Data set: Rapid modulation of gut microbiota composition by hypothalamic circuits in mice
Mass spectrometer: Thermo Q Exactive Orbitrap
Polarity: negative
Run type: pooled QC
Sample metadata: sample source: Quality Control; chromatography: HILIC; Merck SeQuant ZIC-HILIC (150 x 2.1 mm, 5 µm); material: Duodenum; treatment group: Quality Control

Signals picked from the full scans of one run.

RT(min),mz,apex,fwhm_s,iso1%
11.35,156.992,2.9e5,13,-
11.35,242.054,2.7e5,19,-
11.35,230.115,1.3e5,9,-
11.35,346.163,8.1e4,16,-
11.35,137.037,7.7e4,70,-
11.35,156.068,4.5e4,32,-
11.35,173.083,4.3e4,22,-
11.35,194.104,4.2e4,28,-
11.35,118.006,4.0e4,19,-
11.35,192.929,2.8e4,25,-
11.41,203.104,6.0e5,13,-
11.41,78.959,6.0e5,13,-
11.41,91.028,3.9e5,77,-
11.41,221.061,3.3e5,10,-
11.41,187.110,3.3e5,48,13
11.41,178.974,3.0e5,10,-
11.41,361.173,1.5e5,19,-
11.41,131.072,5.1e4,28,-
11.46,68.996,3.2e5,58,-
11.46,132.869,3.1e5,13,-
11.46,86.000,3.1e5,45,-
11.46,190.929,2.5e5,35,-
11.46,134.866,1.8e5,16,-
11.46,63.962,1.3e5,10,-
11.46,182.997,1.1e5,83,-
11.46,181.038,5.5e4,118,-
11.46,63.993,5.4e4,16,-
11.46,313.098,4.7e4,51,-
11.46,243.171,4.2e4,25,-
11.46,140.037,4.2e4,32,-
11.51,115.005,6.5e5,32,-
11.51,195.052,5.9e5,19,-
11.51,193.036,5.1e5,16,-
11.51,399.275,2.6e5,180,-
11.51,168.029,2.5e5,13,-
11.51,171.079,1.1e5,19,-
11.51,308.099,9.0e4,13,-
11.51,135.972,8.5e4,35,-
11.51,403.307,5.7e4,137,-
11.51,283.264,3.7e4,25,-
11.51,144.047,3.6e4,54,-
11.51,227.141,3.3e4,22,-
11.57,91.029,2.8e5,32,-
11.57,134.050,9.9e4,19,-
11.57,90.991,8.4e4,48,-
11.57,218.104,4.5e4,32,-
11.62,236.015,4.3e5,13,-
11.67,414.044,2.4e5,16,-
11.67,304.003,1.4e5,19,-
11.67,186.039,1.4e5,10,-
11.67,482.030,1.1e5,13,-
11.67,196.023,5.7e4,13,-
11.73,387.115,6.9e5,16,-
11.73,90.981,4.1e5,32,-
11.73,157.013,2.9e5,32,-
11.73,127.003,2.7e5,16,-
11.73,102.958,2.6e5,19,-
11.73,262.976,1.3e5,13,-
11.73,238.932,1.2e5,13,-
11.73,84.991,1.1e5,19,-
11.73,306.919,9.9e4,13,-
11.73,68.994,5.5e4,70,-
11.78,158.058,2.8e5,229,-
11.78,170.945,8.6e4,16,-
11.83,323.029,4.9e5,16,12
11.83,91.027,2.6e5,26,-
11.83,391.016,2.0e5,10,-
11.83,113.018,1.5e5,19,-
11.83,127.053,1.2e5,13,-
11.83,265.950,6.6e4,13,-
11.83,400.279,6.4e4,118,-
11.89,199.970,2.4e5,10,-
11.94,74.025,3.3e5,23,-
11.99,189.089,5.1e5,10,-
11.99,267.021,1.7e5,10,-
11.99,164.040,1.5e5,13,-
11.99,307.998,1.2e5,13,-
11.99,226.040,1.0e5,13,-
11.99,96.010,7.1e4,90,-
11.99,116.073,4.7e4,93,-
11.99,73.971,4.2e4,64,-
11.99,138.032,3.6e4,51,-
12.05,113.037,5.0e5,13,-
12.05,176.031,2.8e5,13,-
12.05,240.011,2.1e5,16,-
12.05,114.021,1.9e5,13,-
12.05,201.089,1.6e5,10,-
12.05,77.029,8.0e4,16,-
12.05,327.233,7.8e4,295,-
12.05,260.125,6.3e4,13,-
12.05,171.042,5.3e4,16,-
12.05,72.009,5.1e4,16,-
12.05,347.060,5.0e4,16,-
12.05,121.006,4.6e4,87,-
12.05,124.016,2.7e4,16,-
12.05,166.016,2.6e4,35,-
12.10,149.047,5.9e5,13,-
12.10,200.018,3.4e5,13,-
12.10,217.008,2.1e5,10,-
12.10,238.994,1.7e5,16,-
12.10,182.998,1.3e5,51,-
12.10,173.010,9.7e4,87,-
12.10,150.999,8.7e4,193,-
12.10,155.000,6.8e4,45,-
12.10,136.039,5.2e4,16,-
12.10,139.005,5.1e4,103,-
12.10,91.097,3.8e4,26,-
12.10,135.020,3.7e4,16,-
12.10,162.983,3.5e4,16,-
12.16,222.000,1.8e5,13,-
12.16,289.987,8.1e4,13,-
12.16,124.009,7.3e4,45,-
12.16,126.906,5.9e4,71,-
12.16,98.950,4.2e4,48,-
12.16,357.974,3.8e4,13,-
12.16,306.981,3.6e4,22,-
12.16,90.985,3.2e4,13,-
12.16,153.032,2.7e4,42,-
12.16,156.068,2.5e4,23,-
12.21,219.099,4.4e5,13,-
12.21,229.004,8.4e4,23,-
12.21,135.972,7.1e4,84,-
12.21,230.040,5.1e4,16,-
12.21,115.041,4.8e4,87,-
12.21,219.964,4.0e4,26,-
12.21,199.110,3.1e4,35,-
12.26,172.959,2.7e5,29,-
12.26,174.003,2.0e5,26,-
12.26,142.983,1.4e5,39,-
12.26,214.049,1.1e5,16,-
12.26,197.964,9.0e4,35,-
12.26,82.955,7.7e4,29,-
12.26,262.990,5.5e4,19,-
12.26,118.006,4.7e4,145,-
12.26,120.014,3.9e4,48,-
12.26,255.233,3.5e4,39,-
12.26,227.141,3.4e4,55,-
12.26,225.000,3.2e4,13,-
12.31,68.996,3.1e5,13,-
12.31,218.964,2.9e5,45,-
12.31,202.084,2.4e5,10,-
12.31,229.012,8.7e4,19,-
12.31,238.932,5.0e4,19,-
12.31,325.239,4.7e4,71,-
12.31,333.938,3.1e4,16,-
12.31,264.934,2.6e4,19,-
12.31,174.957,2.3e4,32,-
12.37,242.052,2.1e5,13,-
12.37,317.147,1.6e5,13,-
12.37,435.119,1.3e5,13,-
12.37,247.093,9.8e4,19,-
12.37,91.991,6.6e4,71,-
12.37,347.040,4.5e4,16,-
12.42,210.932,5.7e4,45,-
12.42,84.944,4.6e4,29,-
12.42,121.945,4.2e4,26,-
12.42,265.950,4.2e4,29,-
12.42,187.009,3.0e4,35,-
12.42,220.962,2.6e4,29,-
12.47,235.954,4.2e5,29,-
12.47,230.034,3.3e5,10,-
12.47,208.935,1.3e5,35,-
12.47,243.060,6.7e4,16,-
12.47,236.954,6.2e4,29,-
12.47,326.904,5.8e4,29,-
12.47,107.995,5.3e4,71,-
12.47,232.925,4.1e4,26,-
12.47,185.013,3.9e4,35,-
12.47,174.099,3.5e4,35,-
12.47,211.914,3.1e4,22,-
12.47,168.982,2.5e4,19,-
12.47,184.074,2.3e4,16,-
12.53,300.049,1.8e5,16,-
12.53,169.052,1.5e5,90,-
12.53,617.157,6.0e4,29,-
12.53,226.997,5.5e4,55,-
12.53,84.010,4.5e4,155,-
12.53,176.040,3.8e4,42,-
12.53,236.005,3.7e4,68,-
12.53,313.931,3.6e4,16,-
12.53,110.026,3.0e4,29,-
12.53,278.930,2.5e4,32,-
12.58,68.996,3.7e5,87,-
12.58,86.000,3.5e5,100,-
12.58,331.126,7.7e4,16,-
12.58,171.079,7.3e4,32,-
12.58,137.026,5.9e4,55,-
12.58,129.033,4.9e4,52,-
12.58,183.005,4.3e4,42,-
12.58,99.009,4.2e4,42,-
12.58,280.029,2.8e4,13,-
12.64,90.980,3.4e5,29,-
12.64,116.037,2.8e5,42,-
12.64,187.099,9.8e4,23,-
12.64,119.036,7.1e4,126,-
12.64,140.037,6.3e4,84,-
12.64,174.042,6.1e4,116,-
12.64,295.228,5.5e4,103,-
12.64,141.032,5.5e4,64,-
12.64,190.055,5.0e4,39,-
12.64,213.125,4.0e4,35,-
12.64,222.027,3.6e4,36,-
12.64,267.073,3.2e4,39,-
12.64,217.120,3.1e4,19,-
12.64,158.047,2.9e4,20,-
12.64,147.050,2.8e4,39,-
12.64,194.925,2.6e4,23,-
12.64,310.932,2.5e4,39,-
12.64,154.016,2.1e4,48,-
12.69,203.068,1.0e5,32,-
12.69,69.009,3.7e4,161,-
12.74,282.036,6.8e5,13,-
12.74,299.026,1.8e5,13,-
12.74,350.024,1.5e5,13,-
12.74,78.958,1.2e5,16,-
12.74,185.058,5.2e4,68,-
12.74,125.001,5.0e4,58,-
12.74,450.286,4.6e4,97,-
12.74,183.056,2.4e4,36,-
12.80,91.028,4.2e5,42,-
12.80,232.094,3.5e5,13,-
12.80,242.052,1.9e5,13,-
12.80,451.268,1.6e5,16,-
12.80,276.120,1.5e5,16,-
12.80,92.011,9.9e4,100,-
12.80,182.981,9.1e4,97,-
12.80,255.010,5.9e4,29,-
12.80,303.131,5.3e4,19,-
12.80,313.098,5.0e4,100,-
12.80,304.115,4.9e4,29,-
12.80,82.947,4.7e4,123,-
12.80,162.983,3.9e4,48,-
12.80,113.050,3.8e4,20,-
12.80,188.934,3.5e4,55,-
12.80,144.993,3.0e4,45,-
12.80,156.031,2.7e4,23,-
12.85,261.028,6.2e5,13,-
12.85,549.166,5.7e5,19,19
12.85,566.158,2.3e5,10,-
12.85,130.993,7.7e4,16,-
12.85,118.024,6.2e4,122,-
12.85,269.088,3.8e4,16,-
12.91,175.073,4.0e5,13,-
12.91,187.943,1.6e5,45,-
12.91,254.015,1.1e5,58,-
12.91,191.020,5.6e4,42,-
12.91,118.905,3.0e4,42,-
12.96,205.084,7.3e5,26,-
12.96,91.028,3.9e5,16,-
12.96,142.976,3.5e5,29,-
12.96,115.005,2.5e5,87,-
12.96,159.966,1.9e5,32,-
12.96,194.947,1.8e5,29,-
12.96,232.932,1.6e5,45,-
12.96,216.929,1.4e5,26,-
12.96,136.864,1.2e5,39,-
12.96,82.955,8.4e4,52,-
12.96,284.916,6.7e4,26,-
12.96,84.952,5.0e4,71,-
12.96,255.029,4.4e4,32,-
12.96,196.895,3.6e4,26,-
12.96,163.041,2.3e4,26,-
13.01,164.958,4.9e5,32,-
13.01,216.099,3.6e5,13,-
13.01,134.866,2.4e5,42,-
13.01,157.977,1.2e5,35,-
13.01,63.993,6.9e4,64,-
13.01,72.993,5.7e4,48,-
13.01,189.052,5.3e4,16,-
13.01,88.989,4.6e4,32,-
13.01,176.937,3.8e4,19,-
13.01,186.935,3.5e4,52,-
13.01,115.016,3.2e4,13,-
13.01,362.875,2.8e4,19,-
13.01,182.923,2.2e4,26,-
13.07,131.047,4.6e5,16,-
13.07,132.869,4.5e5,42,-
13.07,90.982,2.6e5,26,-
13.07,175.026,2.1e5,39,-
13.07,276.120,1.8e5,13,-
13.07,233.078,1.8e5,16,-
13.07,232.945,1.7e5,29,-
13.07,217.992,1.1e5,26,-
13.07,339.116,6.7e4,23,-
13.07,116.930,6.5e4,39,-
13.07,133.010,6.3e4,35,-
13.07,221.903,5.9e4,22,-
13.07,259.022,5.6e4,16,-
13.07,437.252,5.0e4,13,-
13.07,180.932,5.0e4,26,-
13.07,333.142,4.7e4,23,-
13.07,246.988,4.2e4,77,-
13.07,306.131,3.9e4,22,-
13.07,311.223,3.8e4,42,-
13.12,181.948,1.7e5,29,-
13.12,154.929,9.4e4,26,-
13.12,130.959,6.3e4,35,-
13.12,233.930,5.8e4,48,-
13.12,401.291,5.8e4,87,-
13.12,249.942,5.7e4,52,-
13.12,267.953,5.1e4,45,-
13.12,124.985,4.6e4,26,-
13.12,159.067,4.6e4,48,-
13.12,254.926,3.9e4,29,-
13.12,132.948,3.4e4,19,-
13.12,174.100,3.4e4,42,-
13.12,300.932,3.1e4,19,-
13.12,137.106,2.8e4,19,-
13.12,114.057,2.7e4,19,-
13.18,90.981,4.2e5,45,-
13.18,187.862,9.8e4,19,-
13.18,159.973,8.0e4,32,-
13.18,174.003,4.7e4,29,-
13.18,233.936,4.7e4,42,-
13.18,153.032,4.1e4,32,-
13.18,181.073,3.1e4,48,-
13.23,248.922,3.5e5,35,-
13.23,246.110,2.9e5,13,-
13.23,157.013,1.3e5,22,-
13.23,202.084,1.1e5,13,-
13.23,229.938,9.3e4,103,-
13.23,88.041,6.8e4,45,-
13.23,249.935,5.9e4,26,-
13.23,103.005,5.8e4,65,-
13.23,148.971,5.4e4,16,-
13.23,207.919,4.0e4,29,-
13.23,316.948,3.7e4,23,-
13.23,238.021,3.6e4,22,-
13.23,178.978,3.3e4,68,-
13.23,297.114,3.3e4,42,-
13.23,158.047,2.4e4,29,-
13.28,267.146,4.2e5,13,-
13.28,129.977,3.9e5,35,-
13.28,119.948,1.3e5,22,-
13.28,182.998,1.1e5,97,-
13.28,121.945,4.8e4,16,-
13.28,172.099,4.6e4,52,-
13.28,156.926,4.0e4,22,-
13.28,249.922,3.9e4,35,-
13.28,199.109,3.4e4,13,-
13.28,61.990,3.1e4,26,-
13.28,138.032,2.5e4,32,-
13.28,184.074,2.2e4,39,-
13.34,229.004,9.2e4,61,-
13.34,371.267,7.7e4,48,-
13.34,317.110,6.1e4,16,-
13.34,91.097,4.2e4,29,-
13.34,229.156,4.2e4,84,-
13.34,137.047,2.9e4,29,-
13.39,258.039,1.2e5,19,-
13.39,438.075,7.3e4,16,-
13.39,130.063,6.5e4,64,-
13.39,182.978,3.3e4,32,-
13.39,171.067,3.0e4,26,-
13.44,370.089,3.8e5,19,-
13.44,292.072,2.4e5,16,-
13.44,354.073,1.7e5,16,-
13.44,333.059,1.6e5,22,-
13.44,294.069,5.3e4,13,-
13.44,144.047,5.1e4,109,-
13.44,127.053,3.1e4,100,-
13.50,273.020,6.4e5,16,-
13.50,319.091,3.1e5,19,-
13.50,75.527,1.6e5,13,-
13.50,91.014,1.5e5,29,-
13.50,255.010,1.0e5,16,-
13.50,317.010,9.3e4,13,-
13.50,448.031,2.6e4,13,-
13.55,386.033,3.6e5,13,-
13.55,627.193,1.1e5,13,-
13.55,310.932,4.4e4,64,-
13.60,161.058,5.8e5,13,-
13.60,91.027,3.9e5,52,-
13.60,138.986,7.1e4,16,-
13.66,262.104,8.8e4,10,-
13.66,303.131,5.1e4,23,-
13.71,606.074,3.7e5,13,-
13.71,273.120,3.7e5,13,-
13.71,540.052,1.1e5,13,-
13.71,346.056,8.4e4,71,-
13.71,88.005,4.3e4,26,-
13.71,141.987,4.1e4,29,-
13.71,233.936,3.5e4,32,-
13.71,174.948,2.9e4,26,-
13.71,121.006,2.7e4,26,-
13.77,248.922,3.0e5,58,-
13.77,259.105,2.4e5,13,-
13.77,218.079,1.9e5,10,-
13.77,164.958,1.8e5,58,-
13.77,175.026,1.7e5,58,-
13.77,322.101,7.2e4,10,-
13.77,235.926,7.0e4,29,-
13.77,322.045,7.0e4,23,-
13.77,249.942,6.9e4,39,-
13.77,304.236,4.9e4,29,-
13.77,188.982,3.4e4,39,-
13.82,311.223,3.2e4,32,-
13.87,132.869,4.5e5,151,-
13.87,140.987,4.3e5,68,-
13.87,157.977,1.5e5,58,-
